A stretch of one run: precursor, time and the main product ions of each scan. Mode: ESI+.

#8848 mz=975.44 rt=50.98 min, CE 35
{"mz": [375.18, 420.54, 499.46, 500.16, 668.23, 713.41, 772.40, 898.53, 931.52, 975.60], "intensity": [373, 481, 999, 570, 402, 422, 340, 663, 606, 370]}

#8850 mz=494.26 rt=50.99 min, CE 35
{"mz": [323.73, 328.11, 330.99, 332.41, 333.14, 434.54, 449.39, 458.34, 476.03, 476.96], "intensity": [498, 415, 279, 427, 847, 475, 768, 583, 330, 999]}

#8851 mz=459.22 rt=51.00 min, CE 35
{"mz": [187.12, 271.05, 288.91, 297.24, 306.99, 339.09, 405.64, 415.22, 423.27, 441.07], "intensity": [455, 345, 999, 602, 242, 299, 125, 207, 239, 860]}

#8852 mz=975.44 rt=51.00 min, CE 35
{"mz": [396.36, 398.69, 499.18, 500.32, 668.26, 683.20, 702.22, 771.77, 813.74, 874.48], "intensity": [129, 115, 999, 226, 157, 156, 225, 244, 139, 301]}

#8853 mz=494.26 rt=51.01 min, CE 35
{"mz": [290.89, 314.97, 333.09, 363.12, 393.27, 437.51, 449.99, 451.30, 477.23, 486.04], "intensity": [98, 128, 999, 95, 93, 138, 140, 388, 459, 235]}

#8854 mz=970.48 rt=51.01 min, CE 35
{"mz": [439.60, 559.40, 640.25, 663.07, 676.89, 731.87, 829.60, 831.02, 844.40, 926.35], "intensity": [183, 312, 137, 492, 356, 999, 121, 382, 299, 155]}

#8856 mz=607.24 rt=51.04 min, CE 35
{"mz": [206.94, 301.13, 359.26, 368.84, 369.46, 521.09, 562.76, 563.36, 588.42, 589.23], "intensity": [326, 768, 999, 153, 63, 424, 117, 372, 107, 620]}

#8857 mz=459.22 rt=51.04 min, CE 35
{"mz": [187.00, 288.94, 297.15, 306.92, 320.39, 339.17, 357.25, 415.19, 440.78, 441.39], "intensity": [110, 198, 999, 128, 123, 206, 260, 314, 159, 370]}

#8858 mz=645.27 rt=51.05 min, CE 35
{"mz": [235.26, 291.10, 338.96, 375.22, 392.99, 397.42, 582.99, 608.83, 609.50, 627.24], "intensity": [250, 132, 123, 435, 310, 107, 113, 122, 145, 999]}

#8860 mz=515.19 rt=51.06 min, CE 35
{"mz": [310.88, 393.11, 409.36, 411.12, 413.22, 437.24, 455.28, 469.32, 471.33, 497.35], "intensity": [72, 71, 181, 113, 202, 143, 179, 201, 999, 160]}

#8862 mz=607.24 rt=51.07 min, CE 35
{"mz": [206.92, 301.01, 344.26, 359.14, 369.04, 505.34, 521.12, 563.16, 571.05, 589.12], "intensity": [254, 694, 76, 957, 330, 49, 935, 517, 173, 999]}

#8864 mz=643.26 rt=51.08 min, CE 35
{"mz": [374.95, 377.27, 481.34, 498.83, 506.22, 577.19, 599.28, 607.22, 624.13, 625.25], "intensity": [241, 304, 911, 224, 187, 180, 375, 480, 212, 999]}

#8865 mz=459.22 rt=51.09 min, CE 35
{"mz": [187.03, 271.26, 285.28, 289.06, 294.38, 297.18, 357.47, 415.35, 440.73, 442.57], "intensity": [297, 151, 150, 828, 215, 999, 195, 540, 504, 172]}

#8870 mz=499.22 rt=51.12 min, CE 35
{"mz": [233.16, 251.19, 329.12, 337.15, 355.18, 397.27, 437.26, 438.43, 439.37, 481.25], "intensity": [40, 247, 64, 152, 162, 89, 999, 49, 296, 146]}

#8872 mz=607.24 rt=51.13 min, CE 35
{"mz": [207.07, 301.19, 359.26, 368.59, 369.28, 419.25, 521.04, 545.36, 563.09, 589.13], "intensity": [52, 357, 377, 52, 63, 172, 999, 44, 537, 357]}

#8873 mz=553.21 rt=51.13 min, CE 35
{"mz": [287.09, 303.86, 374.96, 380.95, 389.24, 390.29, 391.20, 392.85, 509.42, 535.24], "intensity": [268, 271, 509, 283, 373, 950, 693, 698, 517, 999]}

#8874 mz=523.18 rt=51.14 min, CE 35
{"mz": [185.06, 329.14, 379.18, 421.20, 461.25, 463.12, 464.26, 479.34, 505.23], "intensity": [38, 426, 240, 87, 999, 607, 43, 213, 148]}

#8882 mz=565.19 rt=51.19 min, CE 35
{"mz": [257.07, 299.15, 367.06, 385.12, 401.15, 403.08, 419.00, 511.14, 529.20, 547.23], "intensity": [394, 142, 188, 204, 266, 999, 353, 75, 127, 83]}

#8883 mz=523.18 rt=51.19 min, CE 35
{"mz": [185.05, 267.19, 329.10, 379.26, 421.22, 461.24, 462.46, 463.24, 479.41, 505.34], "intensity": [38, 39, 444, 261, 86, 999, 56, 475, 55, 105]}

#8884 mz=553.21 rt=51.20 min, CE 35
{"mz": [287.13, 375.01, 389.20, 390.34, 391.21, 392.98, 401.28, 450.69, 534.24, 535.30], "intensity": [223, 985, 206, 940, 517, 999, 317, 251, 372, 373]}

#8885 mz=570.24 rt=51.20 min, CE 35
{"mz": [374.52, 375.14, 393.05, 534.68, 552.01, 552.88], "intensity": [53, 355, 999, 37, 106, 669]}

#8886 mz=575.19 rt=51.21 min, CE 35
{"mz": [469.32, 489.28, 513.21, 531.23], "intensity": [43, 46, 30, 999]}

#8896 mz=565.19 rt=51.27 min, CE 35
{"mz": [257.07, 299.18, 367.09, 385.06, 401.08, 403.07, 419.06, 443.16, 511.09, 529.13], "intensity": [424, 123, 183, 244, 243, 999, 344, 113, 97, 121]}

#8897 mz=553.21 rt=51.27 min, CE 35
{"mz": [304.16, 347.19, 375.20, 389.20, 392.96, 401.27, 451.14, 507.06, 535.13, 541.60], "intensity": [123, 140, 979, 190, 999, 142, 300, 133, 631, 167]}

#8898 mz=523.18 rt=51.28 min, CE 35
{"mz": [184.96, 267.16, 329.15, 379.20, 421.25, 461.23, 463.10, 505.36], "intensity": [38, 37, 419, 266, 109, 999, 583, 124]}

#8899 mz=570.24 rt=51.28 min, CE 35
{"mz": [375.11, 392.97, 534.69, 552.08, 552.88], "intensity": [431, 999, 45, 103, 604]}

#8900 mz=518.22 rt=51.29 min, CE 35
{"mz": [194.98, 303.13, 306.42, 307.16, 363.10, 447.16, 464.99, 482.37, 483.24, 500.20], "intensity": [389, 697, 484, 999, 462, 854, 374, 536, 646, 675]}

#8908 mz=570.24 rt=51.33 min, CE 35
{"mz": [213.05, 356.80, 375.02, 392.96, 534.82, 552.03, 552.84], "intensity": [31, 32, 494, 999, 52, 74, 634]}

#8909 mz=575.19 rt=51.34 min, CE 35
{"mz": [469.25, 489.36, 531.25], "intensity": [36, 42, 999]}

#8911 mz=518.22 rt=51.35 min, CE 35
{"mz": [162.94, 194.97, 285.34, 321.19, 363.09, 447.01, 465.14, 474.50, 482.91, 500.37], "intensity": [435, 338, 335, 316, 473, 620, 999, 304, 513, 424]}

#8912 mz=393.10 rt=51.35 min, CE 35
{"mz": [291.03, 302.93, 357.00, 375.03, 383.86], "intensity": [162, 34, 66, 999, 40]}

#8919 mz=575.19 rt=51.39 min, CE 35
{"mz": [469.40, 489.36, 531.27], "intensity": [46, 43, 999]}

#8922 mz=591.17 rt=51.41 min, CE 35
{"mz": [505.26, 547.18, 572.99], "intensity": [61, 999, 41]}

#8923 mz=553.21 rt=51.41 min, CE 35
{"mz": [337.10, 377.24, 420.38, 433.09, 452.86, 457.61, 495.33, 508.74, 535.21, 536.19], "intensity": [134, 148, 122, 169, 193, 155, 128, 153, 237, 999]}

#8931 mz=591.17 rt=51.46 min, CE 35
{"mz": [207.08, 505.18, 547.17, 573.18], "intensity": [34, 59, 999, 34]}

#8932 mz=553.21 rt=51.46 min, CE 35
{"mz": [376.15, 393.03, 451.36, 473.33, 509.22, 512.81, 518.33, 523.34, 535.41, 536.36], "intensity": [480, 416, 395, 472, 540, 372, 463, 519, 999, 918]}

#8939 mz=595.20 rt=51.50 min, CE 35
{"mz": [287.15, 397.17, 415.07, 431.15, 433.01, 449.14, 473.17, 541.12, 559.06, 577.23], "intensity": [407, 179, 330, 235, 999, 288, 85, 87, 142, 157]}

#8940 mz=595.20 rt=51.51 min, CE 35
{"mz": [288.12, 416.17, 432.09, 433.11, 434.18, 449.74, 552.30, 560.15, 577.38, 578.27], "intensity": [366, 273, 536, 259, 999, 393, 221, 362, 267, 486]}

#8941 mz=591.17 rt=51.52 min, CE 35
{"mz": [206.96, 445.08, 505.14, 529.28, 547.25, 572.42, 573.34], "intensity": [95, 48, 81, 32, 999, 58, 79]}

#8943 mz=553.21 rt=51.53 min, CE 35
{"mz": [391.16, 423.20, 495.25, 509.37, 510.28, 513.11, 517.99, 535.42, 536.14, 537.23], "intensity": [616, 348, 306, 713, 646, 555, 442, 658, 999, 668]}

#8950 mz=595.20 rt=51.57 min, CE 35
{"mz": [287.11, 329.13, 397.18, 415.13, 431.17, 433.07, 448.97, 541.05, 559.07, 576.95], "intensity": [403, 91, 193, 318, 233, 999, 317, 88, 140, 125]}

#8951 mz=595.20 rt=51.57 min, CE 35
{"mz": [287.14, 288.20, 416.11, 432.20, 433.31, 434.12, 449.08, 450.07, 542.07, 559.95], "intensity": [233, 324, 318, 254, 364, 999, 171, 476, 218, 198]}

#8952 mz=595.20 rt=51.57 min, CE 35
{"mz": [287.02, 288.23, 417.18, 433.07, 434.09, 435.17, 451.02, 553.20, 561.21, 579.40], "intensity": [228, 228, 452, 565, 338, 999, 412, 258, 366, 203]}

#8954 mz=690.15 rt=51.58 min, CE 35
{"mz": [600.06, 644.15, 649.12, 665.95], "intensity": [42, 158, 999, 55]}

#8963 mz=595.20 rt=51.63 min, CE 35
{"mz": [287.07, 329.10, 397.15, 415.14, 431.18, 433.04, 448.99, 473.18, 559.13, 577.00], "intensity": [420, 113, 181, 331, 238, 999, 315, 81, 150, 113]}

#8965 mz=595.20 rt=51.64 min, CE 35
{"mz": [287.13, 288.03, 289.22, 432.52, 433.24, 434.17, 435.04, 451.12, 561.21, 579.15], "intensity": [233, 245, 183, 235, 499, 204, 999, 339, 277, 325]}

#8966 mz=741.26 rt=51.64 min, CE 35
{"mz": [433.08, 457.09, 475.06, 525.19, 541.12, 543.02, 561.04, 705.43, 722.30, 723.15], "intensity": [549, 368, 482, 396, 387, 806, 402, 407, 689, 999]}

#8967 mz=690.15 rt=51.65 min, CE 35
{"mz": [571.91, 600.18, 644.11, 647.93, 649.09, 661.57, 665.75, 666.44], "intensity": [32, 86, 206, 88, 999, 35, 40, 65]}

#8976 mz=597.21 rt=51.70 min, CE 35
{"mz": [287.25, 289.20, 431.08, 433.10, 434.08, 435.19, 451.15, 475.27, 561.19, 579.06], "intensity": [507, 441, 277, 743, 461, 999, 525, 311, 401, 506]}

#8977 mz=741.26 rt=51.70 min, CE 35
{"mz": [433.04, 457.07, 475.18, 525.11, 541.10, 543.02, 561.06, 577.03, 705.04, 722.93], "intensity": [432, 567, 299, 535, 393, 721, 561, 230, 573, 999]}

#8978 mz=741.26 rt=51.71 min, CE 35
{"mz": [433.04, 456.92, 475.02, 525.12, 542.91, 544.19, 561.07, 578.84, 723.02, 723.73], "intensity": [350, 534, 646, 340, 793, 286, 809, 608, 999, 289]}

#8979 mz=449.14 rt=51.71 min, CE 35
{"mz": [287.07, 431.07], "intensity": [999, 43]}

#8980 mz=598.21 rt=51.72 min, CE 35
{"mz": [375.08, 434.28, 435.23, 436.22, 451.99, 467.38, 476.12, 490.07, 580.24, 598.51], "intensity": [427, 468, 386, 999, 351, 373, 354, 434, 590, 373]}

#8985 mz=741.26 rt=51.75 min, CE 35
{"mz": [432.96, 457.05, 475.04, 525.07, 541.18, 543.12, 561.08, 579.03, 705.22, 722.94], "intensity": [444, 552, 353, 684, 294, 730, 398, 417, 525, 999]}

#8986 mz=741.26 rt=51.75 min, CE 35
{"mz": [433.09, 457.13, 475.04, 541.06, 543.10, 559.09, 560.99, 579.05, 705.07, 723.07], "intensity": [999, 486, 639, 361, 649, 368, 774, 312, 364, 784]}

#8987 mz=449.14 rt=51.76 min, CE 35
{"mz": [287.07, 431.18], "intensity": [999, 45]}

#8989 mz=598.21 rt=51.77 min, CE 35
{"mz": [288.16, 375.13, 435.57, 436.20, 452.05, 465.96, 477.20, 483.25, 554.69, 580.27], "intensity": [551, 771, 604, 855, 820, 827, 812, 599, 541, 999]}

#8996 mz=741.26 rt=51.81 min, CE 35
{"mz": [432.92, 525.06, 526.23, 543.03, 544.23, 561.06, 619.04, 705.35, 723.00, 724.18], "intensity": [600, 432, 534, 999, 741, 794, 368, 379, 817, 374]}

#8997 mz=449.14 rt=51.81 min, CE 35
{"mz": [287.09, 431.12], "intensity": [999, 63]}

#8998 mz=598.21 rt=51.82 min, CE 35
{"mz": [287.98, 431.82, 433.78, 436.15, 451.24, 452.13, 476.02, 483.14, 554.36, 580.30], "intensity": [272, 316, 762, 872, 329, 388, 310, 385, 999, 613]}

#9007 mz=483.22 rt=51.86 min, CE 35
{"mz": [217.25, 235.09, 447.25, 465.31], "intensity": [50, 999, 120, 39]}

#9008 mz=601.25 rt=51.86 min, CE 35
{"mz": [191.03, 209.16, 375.07, 393.05, 403.21, 457.11, 539.12, 565.17, 582.59, 583.20], "intensity": [111, 886, 999, 381, 129, 386, 95, 514, 147, 840]}

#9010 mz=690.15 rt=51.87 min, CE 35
{"mz": [599.93, 644.06, 648.01, 649.07, 661.59, 665.78, 666.49], "intensity": [73, 269, 90, 999, 49, 72, 55]}

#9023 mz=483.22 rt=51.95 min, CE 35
{"mz": [217.22, 235.11, 447.21, 465.25], "intensity": [60, 999, 88, 49]}

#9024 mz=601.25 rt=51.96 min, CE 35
{"mz": [209.13, 230.90, 331.04, 375.12, 393.09, 409.04, 457.04, 539.05, 565.22, 583.10], "intensity": [999, 78, 69, 889, 236, 54, 418, 145, 465, 985]}

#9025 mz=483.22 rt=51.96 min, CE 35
{"mz": [200.19, 217.15, 218.08, 235.08, 236.18, 448.26, 466.31], "intensity": [33, 35, 63, 777, 999, 171, 76]}

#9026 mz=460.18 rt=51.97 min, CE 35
{"mz": [153.99, 162.95, 195.07, 248.02, 261.10, 266.04, 285.07, 303.10, 407.08, 442.46], "intensity": [60, 112, 999, 61, 53, 36, 65, 162, 80, 52]}

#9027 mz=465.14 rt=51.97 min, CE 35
{"mz": [379.19, 421.18], "intensity": [61, 999]}

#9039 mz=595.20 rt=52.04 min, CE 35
{"mz": [415.98, 432.23, 433.24, 434.20, 450.08, 510.21, 551.08, 552.21, 560.23, 578.20], "intensity": [72, 41, 67, 172, 70, 70, 34, 999, 41, 100]}

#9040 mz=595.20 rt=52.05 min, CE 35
{"mz": [289.17, 291.22, 398.97, 432.71, 433.77, 435.07, 451.05, 553.22, 579.19, 585.57], "intensity": [98, 132, 139, 188, 171, 430, 95, 999, 276, 99]}

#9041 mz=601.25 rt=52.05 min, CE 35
{"mz": [191.05, 209.14, 230.91, 291.03, 375.11, 393.09, 457.10, 481.20, 565.16, 583.04], "intensity": [99, 825, 116, 86, 999, 342, 321, 77, 515, 923]}

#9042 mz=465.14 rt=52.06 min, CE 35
{"mz": [379.28, 421.18], "intensity": [66, 999]}

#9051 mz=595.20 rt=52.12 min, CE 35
{"mz": [288.12, 433.17, 434.27, 449.95, 474.07, 551.59, 552.33, 560.11, 578.23, 587.60], "intensity": [301, 229, 396, 254, 136, 205, 999, 306, 276, 136]}

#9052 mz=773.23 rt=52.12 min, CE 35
{"mz": [273.12, 309.24, 557.19, 592.30, 610.96, 729.53, 737.18, 754.41, 755.31, 755.99], "intensity": [175, 298, 139, 121, 235, 386, 106, 999, 244, 102]}

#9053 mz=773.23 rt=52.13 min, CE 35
{"mz": [309.07, 490.43, 611.24, 612.24, 683.68, 717.41, 729.49, 752.33, 755.23, 756.35], "intensity": [520, 342, 359, 229, 338, 236, 999, 380, 779, 729]}

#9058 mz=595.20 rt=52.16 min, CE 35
{"mz": [287.07, 397.16, 415.09, 431.07, 433.10, 449.10, 541.18, 551.24, 559.08, 576.99], "intensity": [412, 225, 306, 244, 999, 310, 107, 123, 185, 128]}

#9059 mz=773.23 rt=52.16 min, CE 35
{"mz": [309.21, 447.29, 556.76, 591.92, 611.29, 728.61, 729.65, 737.11, 754.48, 755.18], "intensity": [348, 249, 198, 187, 258, 190, 187, 286, 999, 702]}

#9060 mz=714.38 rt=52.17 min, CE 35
{"mz": [500.25, 518.25, 686.39, 696.37], "intensity": [40, 63, 50, 999]}

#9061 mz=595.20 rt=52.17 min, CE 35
{"mz": [287.00, 288.15, 416.16, 432.29, 433.15, 434.21, 449.96, 551.91, 560.02, 578.27], "intensity": [210, 187, 303, 500, 216, 999, 442, 678, 231, 305]}

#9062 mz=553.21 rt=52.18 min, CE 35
{"mz": [290.95, 357.12, 363.31, 375.09, 392.91, 455.22, 507.14, 516.69, 534.49, 535.23], "intensity": [155, 154, 140, 999, 807, 135, 443, 135, 325, 530]}

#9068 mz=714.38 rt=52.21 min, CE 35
{"mz": [500.31, 518.26, 670.47, 686.50, 696.36], "intensity": [35, 57, 31, 48, 999]}

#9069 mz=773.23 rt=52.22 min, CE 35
{"mz": [309.09, 447.00, 464.85, 557.22, 610.95, 714.62, 719.22, 729.37, 737.00, 754.68], "intensity": [999, 246, 364, 292, 310, 310, 205, 459, 316, 717]}

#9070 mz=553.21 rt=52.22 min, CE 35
{"mz": [375.11, 390.04, 392.96, 393.60, 492.12, 495.34, 507.18, 517.11, 534.80, 535.40], "intensity": [999, 99, 525, 114, 76, 74, 261, 70, 190, 138]}

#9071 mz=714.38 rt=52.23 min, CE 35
{"mz": [500.25, 518.30, 670.42, 686.44, 696.39, 697.42], "intensity": [38, 66, 42, 41, 999, 387]}

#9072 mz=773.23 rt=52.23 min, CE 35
{"mz": [303.15, 309.09, 433.49, 449.12, 593.02, 611.20, 729.47, 730.46, 755.41, 756.24], "intensity": [237, 274, 562, 260, 238, 437, 999, 340, 693, 239]}

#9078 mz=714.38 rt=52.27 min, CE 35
{"mz": [500.37, 518.33, 670.26, 686.35, 696.41], "intensity": [43, 59, 31, 42, 999]}

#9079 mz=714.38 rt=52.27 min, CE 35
{"mz": [500.31, 518.25, 670.38, 686.41, 696.40, 697.39], "intensity": [46, 83, 41, 48, 999, 387]}

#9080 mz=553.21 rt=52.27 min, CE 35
{"mz": [230.95, 374.99, 391.16, 393.01, 489.22, 507.26, 509.20, 517.29, 534.54, 535.21], "intensity": [96, 889, 67, 999, 66, 158, 104, 69, 99, 234]}

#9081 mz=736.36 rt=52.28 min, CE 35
{"mz": [664.45, 692.45, 693.44, 708.47, 718.42], "intensity": [51, 999, 121, 136, 51]}

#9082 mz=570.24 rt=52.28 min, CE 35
{"mz": [375.00, 392.99, 534.73, 552.11, 552.76], "intensity": [490, 999, 69, 97, 453]}

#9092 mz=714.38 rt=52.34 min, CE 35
{"mz": [500.30, 518.25, 670.51, 686.42, 696.35, 697.40], "intensity": [34, 67, 40, 41, 999, 351]}

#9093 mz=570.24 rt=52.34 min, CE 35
{"mz": [212.90, 375.01, 392.95, 535.03, 552.19, 552.80], "intensity": [32, 499, 999, 45, 124, 387]}

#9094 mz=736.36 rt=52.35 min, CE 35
{"mz": [664.45, 692.42, 693.42, 708.48, 718.41], "intensity": [53, 999, 133, 139, 56]}

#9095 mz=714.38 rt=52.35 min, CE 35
{"mz": [518.46, 519.33, 671.38, 687.40, 697.44, 698.38], "intensity": [30, 42, 35, 39, 999, 151]}

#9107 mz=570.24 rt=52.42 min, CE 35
{"mz": [356.97, 375.03, 392.98, 534.40, 535.03, 552.05, 552.82], "intensity": [33, 525, 999, 33, 51, 67, 486]}

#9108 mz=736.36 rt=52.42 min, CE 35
{"mz": [664.41, 692.39, 693.43, 708.43, 718.44], "intensity": [48, 999, 109, 144, 57]}

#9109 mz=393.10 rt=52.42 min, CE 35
{"mz": [291.07, 356.90, 375.04], "intensity": [184, 82, 999]}

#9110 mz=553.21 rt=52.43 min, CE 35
{"mz": [313.09, 389.21, 398.34, 415.12, 484.13, 491.28, 508.88, 510.48, 535.31, 536.33], "intensity": [999, 173, 158, 217, 239, 213, 170, 300, 754, 662]}

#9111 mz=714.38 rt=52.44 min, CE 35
{"mz": [519.30, 671.41, 687.42, 697.39, 698.49], "intensity": [49, 41, 45, 999, 260]}

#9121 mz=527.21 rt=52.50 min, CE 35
{"mz": [243.13, 261.06, 347.17, 365.15, 383.12, 425.13, 483.40, 491.11, 508.54, 509.28], "intensity": [641, 519, 265, 364, 237, 999, 81, 97, 57, 316]}

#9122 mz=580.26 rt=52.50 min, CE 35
{"mz": [375.05, 392.98, 409.02, 410.71, 425.10, 527.05, 545.20, 562.79], "intensity": [90, 205, 62, 60, 55, 999, 236, 254]}

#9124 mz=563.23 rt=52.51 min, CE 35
{"mz": [365.21, 375.00, 392.96, 419.44, 501.47, 503.24, 527.07, 527.82, 544.68, 545.35], "intensity": [52, 108, 49, 54, 368, 166, 999, 97, 276, 642]}

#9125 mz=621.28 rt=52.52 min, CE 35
{"mz": [349.22, 433.02, 451.11, 468.98, 517.12, 535.22, 566.97, 577.06, 585.24, 602.94], "intensity": [50, 246, 157, 126, 60, 999, 84, 74, 661, 872]}

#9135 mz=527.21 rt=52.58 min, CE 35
{"mz": [215.02, 243.18, 261.05, 347.13, 365.19, 383.11, 407.15, 425.09, 491.26, 509.19], "intensity": [37, 500, 435, 197, 375, 189, 36, 999, 79, 235]}

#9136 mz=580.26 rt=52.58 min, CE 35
{"mz": [375.03, 393.02, 408.99, 410.93, 425.13, 527.07, 544.50, 545.22, 562.92], "intensity": [64, 185, 59, 60, 43, 999, 51, 259, 273]}

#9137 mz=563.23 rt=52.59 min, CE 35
{"mz": [375.10, 393.04, 491.09, 501.43, 503.16, 517.27, 519.16, 527.02, 528.07, 545.04], "intensity": [145, 138, 44, 94, 49, 73, 43, 999, 55, 635]}

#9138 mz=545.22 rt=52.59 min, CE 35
{"mz": [212.96, 231.00, 249.00, 291.04, 357.02, 374.97, 393.09, 443.21, 526.59, 527.35], "intensity": [153, 155, 72, 197, 127, 207, 95, 999, 145, 220]}

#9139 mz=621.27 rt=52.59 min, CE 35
{"mz": [433.01, 451.01, 469.02, 535.18, 577.31, 585.16, 603.15], "intensity": [129, 107, 45, 999, 33, 371, 471]}

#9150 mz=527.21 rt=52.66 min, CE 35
{"mz": [215.08, 243.11, 261.08, 347.22, 365.23, 383.13, 407.21, 425.07, 491.18, 509.18], "intensity": [41, 480, 402, 183, 335, 186, 49, 999, 74, 250]}

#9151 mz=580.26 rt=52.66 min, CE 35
{"mz": [375.12, 393.02, 409.05, 410.75, 425.17, 527.19, 544.53, 545.14, 562.28, 563.01], "intensity": [77, 175, 57, 60, 56, 999, 39, 254, 58, 228]}

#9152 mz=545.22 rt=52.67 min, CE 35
{"mz": [212.99, 231.04, 249.01, 291.01, 357.06, 375.10, 392.93, 401.08, 443.16, 527.22], "intensity": [157, 158, 72, 184, 127, 209, 115, 59, 999, 307]}

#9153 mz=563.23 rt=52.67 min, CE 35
{"mz": [329.21, 365.09, 375.19, 393.12, 409.08, 487.79, 527.14, 543.93, 544.55, 545.21], "intensity": [46, 47, 177, 212, 46, 92, 999, 48, 86, 660]}

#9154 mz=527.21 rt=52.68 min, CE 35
{"mz": [243.10, 244.09, 261.15, 262.13, 348.21, 366.11, 425.10, 426.09, 509.32, 510.27], "intensity": [425, 411, 383, 266, 206, 390, 689, 999, 199, 300]}

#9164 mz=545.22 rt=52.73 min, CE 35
{"mz": [212.95, 231.03, 248.97, 273.08, 290.94, 357.04, 374.98, 392.98, 443.09, 527.17], "intensity": [133, 164, 57, 55, 177, 111, 208, 82, 999, 318]}

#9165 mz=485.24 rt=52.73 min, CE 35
{"mz": [237.21, 449.22], "intensity": [999, 74]}

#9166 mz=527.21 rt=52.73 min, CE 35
{"mz": [243.10, 244.20, 261.11, 262.17, 348.23, 366.21, 384.25, 425.13, 426.18, 510.06], "intensity": [315, 408, 245, 325, 177, 316, 230, 320, 999, 452]}

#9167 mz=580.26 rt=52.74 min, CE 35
{"mz": [375.13, 392.95, 409.02, 419.18, 420.18, 527.21, 528.23, 544.98, 562.92, 563.91], "intensity": [59, 56, 51, 999, 71, 297, 236, 126, 260, 83]}

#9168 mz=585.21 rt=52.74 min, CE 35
{"mz": [479.37, 499.35, 523.29, 541.28, 567.25], "intensity": [34, 49, 41, 999, 50]}

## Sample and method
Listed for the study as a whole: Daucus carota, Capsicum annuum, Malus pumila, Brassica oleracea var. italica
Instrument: LTQ-FT (Thermo Fisher Scientific)
This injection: isolate: KDRI2022_SE62_KP011; organism: Citrus sinensis; tissue: peeled fruit
Study: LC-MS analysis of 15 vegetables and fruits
